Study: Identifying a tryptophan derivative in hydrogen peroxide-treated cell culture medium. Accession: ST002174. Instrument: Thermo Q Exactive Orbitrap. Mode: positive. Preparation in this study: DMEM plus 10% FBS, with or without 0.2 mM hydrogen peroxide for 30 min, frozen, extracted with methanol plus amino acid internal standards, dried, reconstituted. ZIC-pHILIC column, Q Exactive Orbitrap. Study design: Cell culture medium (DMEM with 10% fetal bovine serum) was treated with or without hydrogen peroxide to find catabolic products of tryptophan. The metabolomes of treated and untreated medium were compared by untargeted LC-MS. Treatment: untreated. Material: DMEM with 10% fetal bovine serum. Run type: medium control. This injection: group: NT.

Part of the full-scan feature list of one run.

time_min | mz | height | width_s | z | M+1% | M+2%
4.52 | 211.1797 | 3.0e4 | 8 | - | - | -
4.54 | 120.0478 | 6.9e4 | 18 | - | - | -
4.54 | 226.0027 | 5.5e4 | 14 | - | - | -
4.54 | 143.0812 | 4.8e4 | 15 | - | - | -
4.54 | 388.9350 | 4.8e4 | 32 | - | - | -
4.54 | 172.0599 | 3.3e4 | 47 | - | - | -
4.54 | 90.0554 | 3.1e4 | 37 | - | - | -
4.54 | 165.0847 | 3.1e4 | 19 | - | - | -
4.54 | 133.8428 | 2.8e4 | 18 | - | - | -
4.57 | 122.9807 | 3.6e5 | 5 | 1 | 10 | -
4.57 | 122.6778 | 9.1e4 | 9 | - | - | -
4.57 | 123.4341 | 8.3e4 | 10 | - | - | -
4.57 | 363.1829 | 6.3e4 | 76 | - | - | -
4.57 | 91.0296 | 4.8e4 | 187 | - | - | -
4.57 | 105.0450 | 4.4e4 | 18 | - | - | -
4.57 | 314.1796 | 4.4e4 | 22 | - | - | -
4.57 | 322.1847 | 4.2e4 | 13 | - | - | -
4.57 | 213.0935 | 2.9e4 | 8 | - | - | -
4.59 | 167.1310 | 1.6e5 | 9 | - | - | -
4.59 | 75.1004 | 7.0e4 | 187 | - | - | -
4.59 | 400.8860 | 5.4e4 | 40 | - | - | -
4.59 | 227.0770 | 5.2e4 | 14 | - | - | -
4.59 | 128.0815 | 4.5e4 | 23 | - | - | -
4.59 | 256.0580 | 4.5e4 | 184 | - | - | -
4.59 | 904.7746 | 3.2e4 | 9 | - | - | -
4.59 | 74.1085 | 2.8e4 | 81 | - | - | -
4.61 | 79.0091 | 1.4e5 | 11 | - | - | -
4.61 | 237.1335 | 1.2e5 | 23 | - | - | -
4.61 | 191.0905 | 9.9e4 | 27 | - | - | -
4.61 | 120.0481 | 7.2e4 | 6 | - | - | -
4.61 | 122.0715 | 6.9e4 | 13 | - | - | -
4.61 | 118.0864 | 6.0e4 | 26 | - | - | -
4.61 | 122.6808 | 5.7e4 | 13 | - | - | -
4.61 | 123.4311 | 5.2e4 | 15 | - | - | -
4.61 | 230.1490 | 4.6e4 | 28 | - | - | -
4.61 | 80.0211 | 4.4e4 | 22 | - | - | -
4.61 | 180.1589 | 3.8e4 | 47 | - | - | -
4.61 | 628.3252 | 3.3e4 | 18 | - | - | -
4.61 | 226.1947 | 3.2e4 | 14 | - | - | -
4.61 | 126.0912 | 2.9e4 | 30 | - | - | -
4.63 | 96.0448 | 2.1e5 | 23 | 1 | 10 | -
4.63 | 284.3300 | 1.1e5 | 42 | - | - | -
4.63 | 102.0553 | 6.8e4 | 25 | - | - | -
4.63 | 210.1092 | 3.8e4 | 32 | - | - | -
4.63 | 186.9433 | 3.8e4 | 10 | - | - | -
4.63 | 353.4327 | 3.7e4 | 15 | - | - | -
4.63 | 461.6253 | 3.5e4 | 21 | - | - | -
4.63 | 237.0861 | 3.4e4 | 29 | - | - | -
4.63 | 279.2530 | 3.1e4 | 21 | - | - | -
4.63 | 904.7875 | 3.0e4 | 14 | - | - | -
4.63 | 405.1983 | 2.9e4 | 69 | - | - | -
4.65 | 167.0537 | 2.1e5 | 7 | - | - | -
4.65 | 124.0854 | 1.4e5 | 16 | - | - | -
4.65 | 79.0347 | 7.6e4 | 10 | - | - | -
4.65 | 159.1569 | 5.6e4 | 112 | - | - | -
4.65 | 301.2547 | 5.2e4 | 22 | - | - | -
4.65 | 150.0579 | 2.9e4 | 10 | - | - | -
4.65 | 628.3165 | 2.8e4 | 16 | - | - | -
4.65 | 904.7960 | 2.8e4 | 12 | - | - | -
4.67 | 80.0500 | 1.4e5 | 19 | - | - | -
4.67 | 166.0495 | 1.0e5 | 25 | - | - | -
4.67 | 270.1536 | 5.4e4 | 48 | - | - | -
4.67 | 167.2096 | 5.4e4 | 16 | - | - | -
4.67 | 364.2678 | 4.8e4 | 32 | - | - | -
4.67 | 243.0542 | 3.8e4 | 11 | - | - | -
4.67 | 150.0381 | 3.6e4 | 32 | - | - | -
4.67 | 353.4287 | 2.8e4 | 24 | - | - | -
4.69 | 144.9273 | 6.2e4 | 185 | - | - | -
4.69 | 166.9741 | 5.2e4 | 25 | - | - | -
4.69 | 299.1088 | 4.6e4 | 121 | - | - | -
4.69 | 163.0974 | 3.8e4 | 22 | - | - | -
4.69 | 125.0961 | 3.2e4 | 20 | - | - | -
4.71 | 180.0440 | 9.6e4 | 48 | - | - | -
4.71 | 172.0962 | 5.8e4 | 25 | - | - | -
4.73 | 203.1384 | 3.9e4 | 59 | - | - | -
4.75 | 97.0400 | 3.2e5 | 14 | - | - | -
4.75 | 139.0976 | 1.5e5 | 24 | - | - | -
4.75 | 122.6778 | 4.7e4 | 5 | - | - | -
4.75 | 259.1066 | 3.3e4 | 38 | - | - | -
4.75 | 149.0456 | 3.2e4 | 32 | - | - | -
4.75 | 212.0321 | 2.8e4 | 107 | - | - | -
4.77 | 247.1724 | 9.5e4 | 35 | - | - | -
4.77 | 124.1120 | 3.4e4 | 22 | - | - | -
4.77 | 259.1168 | 2.9e4 | 9 | - | - | -
4.79 | 167.1314 | 2.5e5 | 10 | 1 | 8 | -
4.81 | 123.0312 | 3.3e5 | 8 | - | - | -
4.81 | 168.0894 | 2.1e5 | 21 | - | - | -
4.81 | 280.2737 | 7.2e4 | 36 | - | - | -
4.81 | 118.0864 | 6.4e4 | 14 | - | - | -
4.81 | 212.1504 | 5.9e4 | 21 | - | - | -
4.81 | 288.1906 | 3.3e4 | 25 | - | - | -
4.81 | 165.1131 | 3.0e4 | 15 | - | - | -
4.81 | 168.9455 | 2.9e4 | 54 | - | - | -
4.81 | 145.0623 | 2.8e4 | 20 | - | - | -
4.83 | 120.0657 | 1.1e5 | 18 | - | - | -
4.83 | 162.0886 | 7.8e4 | 22 | - | - | -
4.83 | 142.1224 | 6.1e4 | 25 | - | - | -
4.83 | 251.0895 | 4.9e4 | 21 | - | - | -
4.83 | 138.0548 | 4.5e4 | 33 | - | - | -
4.88 | 188.1275 | 2.5e5 | 48 | - | - | -
4.88 | 123.0798 | 1.3e5 | 8 | - | - | -
4.90 | 144.0652 | 2.1e5 | 38 | - | - | -
4.90 | 124.0870 | 1.6e5 | 119 | - | - | -
4.90 | 252.0865 | 3.5e4 | 23 | - | - | -
4.90 | 124.0409 | 2.9e4 | 10 | - | - | -
4.92 | 152.0494 | 3.0e5 | 22 | - | - | -
4.92 | 197.1027 | 1.5e5 | 22 | 1 | 8 | -
4.92 | 145.0139 | 2.8e4 | 9 | - | - | -
4.97 | 81.0453 | 5.8e4 | 31 | - | - | -
4.97 | 212.0395 | 5.3e4 | 16 | - | - | -
4.99 | 176.0371 | 2.3e5 | 32 | - | - | -
4.99 | 108.0560 | 5.0e4 | 20 | - | - | -
5.19 | 226.0526 | 2.6e5 | 27 | 1 | 9 | -
5.19 | 230.0596 | 8.0e4 | 27 | - | - | -
5.19 | 233.1488 | 6.9e4 | 44 | - | - | -
5.19 | 281.0636 | 2.8e4 | 24 | - | - | -
5.23 | 87.0558 | 5.4e4 | 19 | - | - | -
5.23 | 151.0976 | 4.8e4 | 5 | - | - | -
5.23 | 120.0558 | 4.3e4 | 17 | - | - | -
5.25 | 121.0397 | 3.5e5 | 27 | - | - | -
5.25 | 106.0866 | 1.8e5 | 19 | - | - | -
5.28 | 150.0339 | 6.7e4 | 28 | - | - | -
5.28 | 170.0921 | 6.3e4 | 31 | - | - | -
5.28 | 212.1505 | 5.8e4 | 12 | - | - | -
5.30 | 146.0268 | 2.8e5 | 30 | 1 | 3 | -
5.30 | 116.0708 | 1.3e5 | 43 | - | - | -
5.30 | 234.1093 | 5.0e4 | 40 | - | - | -
5.30 | 146.0599 | 4.0e4 | 15 | - | - | -
5.32 | 271.0737 | 6.7e4 | 32 | - | - | -
5.32 | 229.0578 | 5.0e4 | 16 | - | - | -
5.34 | 146.0597 | 3.4e4 | 12 | - | - | -
5.39 | 124.0394 | 1.0e5 | 25 | - | - | -
5.39 | 170.0809 | 5.9e4 | 20 | - | - | -
5.44 | 183.1012 | 6.8e4 | 38 | - | - | -
5.44 | 151.0977 | 5.6e4 | 12 | - | - | -
5.44 | 241.1037 | 3.8e4 | 35 | - | - | -
5.46 | 150.0547 | 2.1e5 | 16 | - | - | -
5.46 | 219.0791 | 4.6e4 | 33 | - | - | -
5.46 | 139.0864 | 4.5e4 | 25 | - | - | -
5.46 | 176.0914 | 3.9e4 | 31 | - | - | -
5.46 | 138.0185 | 2.9e4 | 14 | - | - | -
5.48 | 230.1510 | 4.1e4 | 37 | - | - | -
5.48 | 145.0970 | 2.9e4 | 19 | - | - | -
5.51 | 294.2531 | 1.5e5 | 46 | - | - | -
5.51 | 209.1015 | 9.5e4 | 33 | - | - | -
5.51 | 206.0806 | 8.0e4 | 19 | 1 | 13 | -
5.51 | 229.1540 | 7.7e4 | 37 | - | - | -
5.53 | 128.0706 | 8.9e4 | 77 | - | - | -
5.53 | 154.0608 | 6.0e4 | 26 | - | - | -
5.53 | 226.1278 | 3.7e4 | 31 | - | - | -
5.53 | 139.0752 | 2.8e4 | 36 | - | - | -
5.57 | 189.1229 | 8.2e4 | 38 | - | - | -
5.64 | 156.1017 | 9.7e4 | 33 | - | - | -
5.64 | 211.9960 | 7.7e4 | 21 | - | - | -
5.64 | 128.1070 | 3.7e4 | 36 | - | - | -
5.69 | 127.0503 | 3.2e4 | 16 | - | - | -
5.71 | 335.1048 | 3.0e4 | 37 | - | - | -
5.73 | 174.1122 | 8.7e4 | 32 | - | - | -
5.75 | 100.0397 | 9.7e4 | 19 | - | - | -
5.78 | 282.1902 | 8.7e4 | 28 | - | - | -
5.78 | 295.2564 | 3.0e4 | 43 | - | - | -
5.78 | 124.0412 | 3.0e4 | 39 | - | - | -
5.83 | 305.0257 | 1.1e5 | 24 | - | - | -
5.83 | 117.0661 | 8.9e4 | 15 | - | - | -
5.83 | 140.0453 | 4.6e4 | 15 | - | - | -
5.83 | 242.2218 | 3.6e4 | 53 | - | - | -
5.83 | 269.0196 | 2.8e4 | 18 | - | - | -
5.85 | 220.0573 | 1.3e5 | 12 | - | - | -
5.85 | 133.9983 | 5.2e4 | 27 | - | - | -
5.85 | 194.1533 | 4.7e4 | 45 | - | - | -
5.85 | 224.0118 | 3.1e4 | 26 | - | - | -
5.88 | 373.0736 | 3.0e4 | 19 | - | - | -
5.90 | 183.0873 | 3.7e4 | 31 | - | - | -
5.90 | 480.1872 | 3.4e4 | 20 | - | - | -
5.90 | 215.1749 | 3.2e4 | 27 | - | - | -
5.90 | 78.9562 | 2.9e4 | 187 | - | - | -
5.92 | 226.2270 | 6.7e4 | 29 | - | - | -
5.92 | 191.0479 | 4.1e4 | 24 | - | - | -
5.92 | 90.0179 | 3.4e4 | 22 | - | - | -
5.94 | 192.9851 | 3.0e4 | 17 | - | - | -
5.96 | 134.0548 | 5.4e4 | 17 | - | - | -
5.98 | 220.1761 | 1.9e5 | 12 | 1 | 11 | -
5.98 | 174.0758 | 7.4e4 | 26 | - | - | -
5.98 | 239.9803 | 5.3e4 | 16 | - | - | -
5.98 | 176.0373 | 4.0e4 | 25 | - | - | -
5.98 | 219.9390 | 3.4e4 | 17 | - | - | -
5.98 | 391.9595 | 3.3e4 | 116 | - | - | -
6.00 | 239.1382 | 1.7e5 | 230 | - | - | -
6.00 | 252.2426 | 1.5e5 | 37 | 1 | 16 | -
6.00 | 306.1213 | 1.3e5 | 31 | - | - | -
6.00 | 261.1565 | 8.7e4 | 36 | 1 | 20 | -
6.00 | 288.0969 | 5.3e4 | 29 | - | - | -
6.00 | 323.0940 | 3.3e4 | 25 | - | - | -
6.00 | 165.1131 | 3.1e4 | 29 | - | - | -
6.03 | 220.0590 | 2.0e5 | 14 | - | - | -
6.03 | 124.0411 | 4.5e4 | 14 | - | - | -
6.03 | 175.0533 | 4.1e4 | 20 | - | - | -
6.03 | 97.0401 | 3.0e4 | 22 | - | - | -
6.03 | 258.1075 | 3.0e4 | 22 | - | - | -
6.03 | 242.1689 | 2.8e4 | 16 | - | - | -
6.05 | 220.1774 | 1.9e5 | 10 | 1 | 11 | -
6.05 | 148.0424 | 1.1e5 | 26 | - | - | -
6.07 | 91.0258 | 3.5e5 | 22 | - | - | -
6.09 | 291.2342 | 1.0e5 | 34 | - | - | -
6.09 | 264.0809 | 8.7e4 | 26 | - | - | -
6.09 | 261.1337 | 8.3e4 | 28 | 1 | 17 | -
6.09 | 112.0508 | 5.5e4 | 39 | - | - | -
6.09 | 140.0298 | 5.1e4 | 23 | - | - | -
6.09 | 212.0550 | 3.4e4 | 21 | - | - | -
6.09 | 327.1051 | 2.9e4 | 28 | - | - | -
6.09 | 145.0133 | 2.8e4 | 38 | - | - | -
6.11 | 225.0685 | 1.7e5 | 20 | 1 | 14 | -
6.11 | 324.0905 | 1.4e5 | 26 | - | - | -
6.11 | 246.1135 | 9.2e4 | 27 | - | - | -
6.11 | 257.1123 | 5.1e4 | 18 | - | - | -
6.11 | 230.2470 | 4.5e4 | 54 | - | - | -
6.11 | 287.1128 | 2.9e4 | 25 | - | - | -
6.14 | 209.1028 | 1.6e5 | 29 | - | - | -
6.14 | 383.1005 | 3.1e4 | 28 | - | - | -
6.16 | 182.0557 | 4.3e4 | 21 | - | - | -
6.16 | 134.1175 | 3.6e4 | 21 | - | - | -
6.18 | 220.0573 | 2.0e5 | 16 | - | - | -
6.18 | 258.0730 | 1.5e5 | 29 | - | - | -
6.18 | 184.0964 | 1.5e5 | 27 | 1 | 10 | -
6.18 | 222.1213 | 1.4e5 | 26 | - | - | -
6.18 | 305.0279 | 1.1e5 | 21 | 1 | 12 | -
6.18 | 212.0377 | 8.1e4 | 21 | - | - | -
6.18 | 305.2226 | 5.6e4 | 10 | - | - | -
6.18 | 461.2091 | 4.2e4 | 20 | - | - | -
6.18 | 232.1073 | 3.3e4 | 28 | - | - | -
6.18 | 144.9502 | 2.9e4 | 66 | - | - | -
6.20 | 220.1753 | 1.9e5 | 13 | - | - | -
6.20 | 73.0766 | 1.0e5 | 7 | - | - | -
6.20 | 305.2181 | 6.5e4 | 14 | - | - | -
6.20 | 198.0867 | 5.8e4 | 26 | - | - | -
6.20 | 346.0725 | 5.1e4 | 29 | - | - | -
6.20 | 137.0819 | 4.9e4 | 8 | - | - | -
6.20 | 133.0688 | 3.3e4 | 26 | - | - | -
6.20 | 166.9798 | 2.9e4 | 62 | - | - | -
6.20 | 120.1020 | 2.9e4 | 17 | - | - | -
6.22 | 242.1669 | 3.2e4 | 29 | - | - | -
6.22 | 290.1223 | 2.9e4 | 23 | - | - | -
6.24 | 160.0965 | 1.6e5 | 29 | - | - | -
6.24 | 220.0597 | 1.2e5 | 6 | - | - | -
6.24 | 453.1863 | 2.9e4 | 27 | - | - | -
6.27 | 158.1173 | 1.4e5 | 21 | - | - | -
6.27 | 132.1019 | 1.3e5 | 17 | - | - | -
6.27 | 215.1384 | 6.8e4 | 29 | - | - | -
6.27 | 276.1254 | 6.5e4 | 37 | - | - | -
6.27 | 112.0620 | 4.5e4 | 13 | - | - | -
6.27 | 396.9150 | 4.0e4 | 74 | - | - | -
6.29 | 219.1333 | 4.5e4 | 61 | - | - | -
6.31 | 212.1493 | 7.4e4 | 17 | - | - | -
6.31 | 178.0529 | 4.7e4 | 25 | - | - | -
6.31 | 238.0735 | 4.5e4 | 27 | - | - | -
6.31 | 122.0064 | 4.4e4 | 61 | - | - | -
6.31 | 164.9811 | 3.9e4 | 84 | - | - | -
6.31 | 137.0875 | 3.7e4 | 14 | - | - | -
6.33 | 219.0758 | 1.1e5 | 19 | - | - | -
6.35 | 120.9724 | 3.1e4 | 45 | - | - | -
6.38 | 137.0458 | 3.1e4 | 20 | - | - | -
6.40 | 133.0625 | 1.6e5 | 20 | - | - | -
6.40 | 192.0860 | 8.7e4 | 22 | - | - | -
6.40 | 91.0525 | 6.3e4 | 23 | - | - | -
6.40 | 212.0399 | 6.2e4 | 22 | - | - | -
6.40 | 186.0756 | 4.3e4 | 22 | - | - | -
6.42 | 350.1198 | 1.9e5 | 26 | 1 | 16 | -
6.42 | 90.0555 | 9.8e4 | 26 | - | - | -
6.42 | 338.1651 | 6.6e4 | 27 | - | - | -
6.42 | 165.0755 | 5.1e4 | 24 | - | - | -
6.42 | 370.1530 | 4.9e4 | 24 | - | - | -
6.42 | 226.0677 | 3.2e4 | 18 | - | - | -
6.45 | 166.0722 | 7.8e4 | 13 | - | - | -
6.45 | 167.0691 | 5.5e4 | 18 | - | - | -
6.45 | 360.1470 | 3.2e4 | 27 | - | - | -
6.45 | 250.1276 | 3.0e4 | 21 | - | - | -
6.47 | 146.0810 | 1.2e5 | 19 | - | - | -
6.49 | 141.0507 | 9.4e4 | 91 | - | - | -
6.49 | 182.1019 | 7.9e4 | 23 | - | - | -
6.52 | 163.0729 | 1.6e5 | 23 | - | - | -
6.52 | 105.0743 | 4.4e4 | 62 | - | - | -
6.52 | 175.1073 | 3.2e4 | 14 | - | - | -
6.54 | 146.1173 | 1.2e5 | 34 | - | - | -
6.59 | 166.1242 | 1.8e5 | 5 | - | - | -
6.61 | 185.1103 | 3.5e5 | 21 | 1 | 6 | -
6.61 | 73.0766 | 2.4e5 | 5 | - | - | -
6.61 | 176.0914 | 7.5e4 | 20 | - | - | -
6.61 | 158.0809 | 7.4e4 | 25 | - | - | -
6.61 | 100.0397 | 4.3e4 | 18 | - | - | -
6.61 | 250.0418 | 4.3e4 | 11 | - | - | -
6.61 | 255.1442 | 3.8e4 | 25 | - | - | -
6.61 | 115.0634 | 3.0e4 | 17 | - | - | -
6.63 | 212.0381 | 1.6e5 | 6 | - | - | -
6.63 | 241.1537 | 1.4e5 | 25 | - | - | -
6.63 | 145.1333 | 1.3e5 | 8 | - | - | -
6.63 | 193.0941 | 1.1e5 | 82 | - | - | -
6.63 | 144.0653 | 7.4e4 | 31 | - | - | -
6.63 | 258.1690 | 5.4e4 | 15 | - | - | -
6.63 | 113.0348 | 4.9e4 | 19 | - | - | -
6.63 | 269.0736 | 4.7e4 | 11 | - | - | -
6.63 | 175.1437 | 2.8e4 | 6 | - | - | -
6.65 | 120.0567 | 3.3e5 | 7 | - | - | -
6.65 | 120.1039 | 1.6e5 | 10 | - | - | -
6.65 | 176.0703 | 1.3e5 | 7 | - | - | -
6.65 | 121.0777 | 8.4e4 | 6 | - | - | -
6.65 | 235.0794 | 7.9e4 | 77 | - | - | -
6.65 | 187.1435 | 3.8e4 | 11 | - | - | -
6.65 | 209.0679 | 3.1e4 | 8 | - | - | -
6.68 | 221.1164 | 7.2e4 | 151 | - | - | -
6.68 | 236.0720 | 6.1e4 | 30 | - | - | -
6.68 | 120.0657 | 5.7e4 | 26 | - | - | -
6.68 | 300.1195 | 4.8e4 | 25 | - | - | -
6.68 | 279.1581 | 3.0e4 | 23 | - | - | -
6.68 | 136.0753 | 2.7e4 | 7 | - | - | -
6.70 | 162.0759 | 2.3e5 | 33 | - | - | -
6.70 | 208.0632 | 1.1e5 | 22 | - | - | -
6.70 | 211.9260 | 3.5e4 | 26 | - | - | -
6.70 | 143.0814 | 3.3e4 | 12 | - | - | -
6.70 | 192.0682 | 3.0e4 | 9 | - | - | -
6.73 | 216.1353 | 7.8e4 | 14 | - | - | -
6.75 | 165.9689 | 2.7e5 | 16 | - | - | -
6.75 | 120.1037 | 2.7e5 | 4 | - | - | -
6.75 | 203.2224 | 2.6e5 | 5 | - | - | -
6.75 | 250.0500 | 2.2e5 | 67 | - | - | -
6.75 | 97.0764 | 2.2e5 | 5 | - | - | -
6.75 | 122.0712 | 2.1e5 | 5 | - | - | -
6.75 | 140.0815 | 2.0e5 | 7 | - | - | -
6.75 | 166.2035 | 1.4e5 | 8 | - | - | -
6.75 | 162.9839 | 1.4e5 | 10 | - | - | -
6.75 | 194.0838 | 1.4e5 | 23 | - | - | -
6.75 | 120.0089 | 1.2e5 | 16 | - | - | -
6.75 | 166.1625 | 1.1e5 | 13 | - | - | -
6.75 | 214.0982 | 1.1e5 | 28 | - | - | -
6.75 | 136.0867 | 1.0e5 | 5 | - | - | -
6.75 | 128.0816 | 9.7e4 | 8 | - | - | -
6.75 | 163.0977 | 8.9e4 | 5 | - | - | -
6.75 | 286.0850 | 7.3e4 | 15 | - | - | -
6.75 | 114.0318 | 7.1e4 | 19 | - | - | -
6.75 | 245.0588 | 7.0e4 | 24 | - | - | -
6.75 | 152.0816 | 6.7e4 | 8 | - | - | -
6.75 | 113.1076 | 5.9e4 | 104 | - | - | -
6.75 | 120.1531 | 5.9e4 | 21 | - | - | -
6.75 | 311.1340 | 5.7e4 | 17 | - | - | -
6.75 | 175.9855 | 5.6e4 | 22 | - | - | -
6.75 | 168.0682 | 5.5e4 | 21 | - | - | -
6.75 | 165.0770 | 5.4e4 | 14 | - | - | -
6.75 | 164.9813 | 5.3e4 | 11 | - | - | -
6.75 | 111.0919 | 4.9e4 | 14 | - | - | -
6.75 | 148.0865 | 4.8e4 | 20 | - | - | -
6.75 | 138.0659 | 4.7e4 | 11 | - | - | -
6.75 | 421.1364 | 4.5e4 | 24 | - | - | -
6.75 | 141.0654 | 4.1e4 | 24 | - | - | -
6.75 | 145.0970 | 4.1e4 | 14 | - | - | -
6.75 | 213.0926 | 4.0e4 | 16 | - | - | -
6.75 | 138.1024 | 4.0e4 | 10 | - | - | -
6.75 | 461.6145 | 3.8e4 | 11 | - | - | -
6.75 | 323.1527 | 3.8e4 | 12 | - | - | -
6.75 | 548.2946 | 3.7e4 | 12 | - | - | -
6.75 | 444.4029 | 3.3e4 | 14 | - | - | -
6.75 | 117.1024 | 3.3e4 | 11 | - | - | -
6.75 | 217.1178 | 2.9e4 | 15 | - | - | -
6.77 | 217.1393 | 1.6e5 | 14 | - | - | -
6.77 | 295.1567 | 1.4e5 | 25 | - | - | -
6.77 | 168.0859 | 6.6e4 | 18 | - | - | -
6.77 | 394.1596 | 6.3e4 | 17 | - | - | -
6.77 | 119.0728 | 5.6e4 | 4 | - | - | -
6.77 | 211.0528 | 5.1e4 | 26 | - | - | -
6.77 | 628.3220 | 5.0e4 | 16 | - | - | -
6.77 | 165.4988 | 4.7e4 | 20 | - | - | -
6.77 | 467.1871 | 4.7e4 | 19 | - | - | -
6.77 | 904.7799 | 4.4e4 | 11 | - | - | -
6.77 | 226.0232 | 3.7e4 | 22 | - | - | -
6.77 | 761.5850 | 3.1e4 | 11 | - | - | -
6.77 | 552.2635 | 3.0e4 | 48 | - | - | -
6.79 | 91.0547 | 3.5e5 | 9 | - | - | -
6.79 | 148.0390 | 2.0e5 | 22 | - | - | -
6.79 | 301.1707 | 1.1e5 | 24 | - | - | -
6.79 | 69.8127 | 3.2e4 | 10 | - | - | -
6.79 | 115.4048 | 3.2e4 | 17 | - | - | -
6.79 | 145.0623 | 2.7e4 | 24 | - | - | -
6.81 | 331.1639 | 3.7e5 | 14 | - | - | -
6.81 | 316.1355 | 2.9e5 | 25 | 1 | 13 | -
6.81 | 124.0852 | 1.9e5 | 17 | - | - | -
6.81 | 276.1431 | 1.5e5 | 30 | - | - | -
6.81 | 167.1271 | 1.5e5 | 22 | - | - | -
6.81 | 198.0948 | 1.4e5 | 18 | - | - | -
6.81 | 140.0791 | 1.3e5 | 17 | - | - | -
6.81 | 175.1156 | 1.3e5 | 16 | - | - | -
6.81 | 366.1299 | 1.2e5 | 14 | - | - | -
6.81 | 295.1507 | 1.1e5 | 23 | - | - | -
6.81 | 270.1076 | 9.9e4 | 25 | - | - | -
6.81 | 204.0415 | 7.1e4 | 14 | - | - | -
6.81 | 387.1996 | 6.7e4 | 18 | - | - | -
6.81 | 169.0931 | 6.3e4 | 13 | - | - | -
6.81 | 213.0938 | 5.9e4 | 13 | - | - | -
6.81 | 77.0388 | 5.5e4 | 14 | - | - | -
6.81 | 256.1071 | 5.4e4 | 12 | - | - | -
6.81 | 544.2160 | 3.6e4 | 16 | - | - | -
6.81 | 279.2486 | 3.4e4 | 9 | - | - | -
6.81 | 133.8412 | 3.3e4 | 17 | - | - | -
